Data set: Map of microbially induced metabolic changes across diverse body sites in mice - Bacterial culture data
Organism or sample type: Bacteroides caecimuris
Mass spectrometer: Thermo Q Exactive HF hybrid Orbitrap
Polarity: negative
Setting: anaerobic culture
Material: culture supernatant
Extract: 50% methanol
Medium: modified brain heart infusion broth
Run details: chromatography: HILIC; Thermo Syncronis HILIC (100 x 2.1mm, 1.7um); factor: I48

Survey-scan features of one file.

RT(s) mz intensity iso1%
428 361.960 3.8e4 -
428 192.928 3.2e4 -
428 397.017 2.8e4 -
428 345.119 1.7e4 -
428 149.042 1.6e4 -
428 100.040 1.6e4 -
428 188.035 1.4e4 -
428 273.988 1.2e4 -
428 159.868 3.8e4 -
429 331.106 9.9e4 -
430 112.963 9.0e4 -
430 466.077 6.8e4 14
430 420.072 3.7e4 -
430 113.989 1.3e4 -
431 239.102 2.3e4 -
431 112.993 1.3e4 -
432 331.106 1.2e5 -
432 400.086 1.6e4 -
432 364.186 1.3e4 -
432 316.737 4.4e4 -
432 352.085 3.5e4 -
432 228.797 1.4e4 -
433 102.948 1.1e5 -
433 113.007 8.2e4 -
433 249.807 5.4e4 -
433 112.963 4.3e4 -
433 226.801 4.0e4 -
433 318.736 2.2e4 -
434 224.802 1.1e5 -
434 159.869 8.1e4 -
434 351.040 5.2e4 14
434 299.917 1.8e4 -
434 260.915 1.7e4 -
435 188.932 5.4e4 -
435 226.799 2.1e4 -
435 419.028 2.0e4 -
435 185.056 1.7e4 -
435 305.035 1.7e4 -
435 299.027 1.5e4 -
435 112.993 1.4e4 -
435 402.116 3.0e4 -
436 331.106 1.2e5 -
436 331.103 6.6e4 -
436 113.008 6.2e4 -
436 112.963 6.0e4 -
436 105.960 4.0e4 -
437 345.105 7.6e4 17
437 105.989 7.0e4 -
437 316.186 2.2e4 17
437 413.092 2.1e4 -
437 191.928 2.1e4 -
437 187.941 1.8e4 -
437 85.999 1.3e4 -
437 323.123 1.3e4 -
437 430.027 1.2e4 -
437 192.928 4.1e4 -
437 521.184 3.8e4 22
438 112.963 5.7e4 -
438 311.048 4.9e4 12
438 333.030 2.7e4 -
440 372.212 2.4e4 23
440 286.176 5.8e4 13
440 358.197 3.5e4 -
440 240.098 1.2e4 -
441 214.032 9.8e4 5
441 146.045 3.4e4 -
441 144.943 3.1e4 -
441 414.064 2.8e4 13
441 282.019 1.5e4 -
443 231.134 7.1e4 11
443 146.082 3.9e4 -
443 333.074 3.3e4 -
443 508.311 2.3e4 28
443 388.020 1.6e4 -
443 299.121 1.3e4 -
443 397.975 1.2e4 -
443 255.131 1.0e5 10
443 252.045 4.1e4 -
443 320.032 3.2e4 -
443 329.988 2.9e4 -
443 235.108 2.9e4 -
443 260.005 1.4e4 -
443 323.118 1.3e4 -
443 200.032 1.2e4 -
444 397.068 2.3e4 -
444 156.063 2.3e4 -
444 533.158 1.7e4 -
444 279.134 1.5e4 -
444 59.013 1.4e4 -
445 84.990 8.6e4 -
445 465.171 7.2e4 15
445 384.027 7.1e4 14
445 325.995 6.8e4 10
445 332.014 6.7e4 12
445 455.100 4.0e4 17
445 399.094 3.9e4 -
445 238.024 3.6e4 -
445 358.175 3.4e4 -
445 270.035 3.2e4 -
445 202.048 3.0e4 -
445 451.108 2.6e4 -
445 400.001 2.5e4 -
445 228.084 2.3e4 -
445 142.981 2.1e4 -
445 452.014 1.9e4 -
445 140.985 1.9e4 -
445 289.955 1.8e4 -
445 405.102 1.6e4 -
445 103.003 1.3e4 -
445 194.891 1.3e4 -
445 306.011 1.2e4 -
446 341.107 5.6e4 12
446 161.045 4.5e4 6
446 320.160 3.0e4 -
446 347.977 1.6e4 -
446 135.970 4.3e4 -
447 269.110 2.5e4 -
447 560.273 1.3e4 38
448 113.008 2.4e4 -
448 121.912 2.2e4 -
448 286.103 1.9e4 -
448 297.144 1.6e4 -
448 348.158 1.2e4 -
449 136.862 3.0e4 -
449 184.072 2.0e4 -
449 84.009 1.8e4 -
449 332.160 1.5e4 -
449 157.869 1.3e4 -
449 132.867 1.2e5 -
449 134.864 7.5e4 -
449 159.869 5.5e4 -
449 134.865 5.2e4 -
449 595.271 2.6e4 28
449 358.197 2.3e4 21
449 587.265 1.9e4 22
449 545.280 1.8e4 23
449 369.224 1.5e4 -
449 444.173 1.4e4 -
449 240.098 1.3e4 -
450 178.880 1.0e5 -
450 376.186 9.8e4 18
450 180.878 4.0e4 -
450 153.031 2.0e4 -
451 401.128 1.0e5 14
451 84.990 5.6e4 -
451 245.095 3.7e4 -
451 265.118 1.6e4 -
451 469.115 1.3e4 -
452 330.202 1.2e5 17
452 373.003 6.7e4 11
452 111.019 3.5e4 -
452 98.971 3.4e4 -
453 284.098 4.6e4 -
453 235.108 2.4e4 -
453 372.212 2.3e4 18
454 298.176 5.9e4 16
455 166.053 8.3e4 6
455 210.124 2.9e4 -
455 396.031 1.9e4 -
455 392.181 1.7e4 18
456 193.072 3.9e4 -
456 120.012 2.7e4 -
456 187.999 1.8e4 -
456 749.348 1.3e4 -
457 210.087 1.2e5 9
457 409.243 1.1e5 21
457 384.933 7.8e4 7
457 112.963 6.3e4 -
457 452.920 4.1e4 8
457 477.230 2.6e4 21
457 400.907 2.4e4 -
457 520.907 2.2e4 -
457 468.894 1.7e4 -
457 240.098 1.3e4 -
458 113.008 2.9e4 -
458 344.181 2.9e4 -
458 265.118 1.9e4 -
458 278.074 1.6e4 -
459 113.007 6.7e4 -
459 470.223 1.4e4 -
460 182.042 1.2e5 6
460 523.249 8.8e4 21
460 257.077 7.0e4 10
460 352.147 4.7e4 16
460 113.007 4.5e4 -
460 259.985 2.7e4 -
460 184.072 2.4e4 -
460 553.228 2.1e4 -
460 272.160 2.1e4 -
460 249.962 1.9e4 -
460 329.042 1.8e4 15
460 586.285 1.8e4 34
460 392.181 1.4e4 -
461 112.963 7.2e4 -
461 84.990 4.8e4 -
461 324.191 2.2e4 21
462 255.095 6.6e4 10
462 226.130 4.0e4 11
462 357.212 1.9e4 21
463 502.265 1.3e4 28
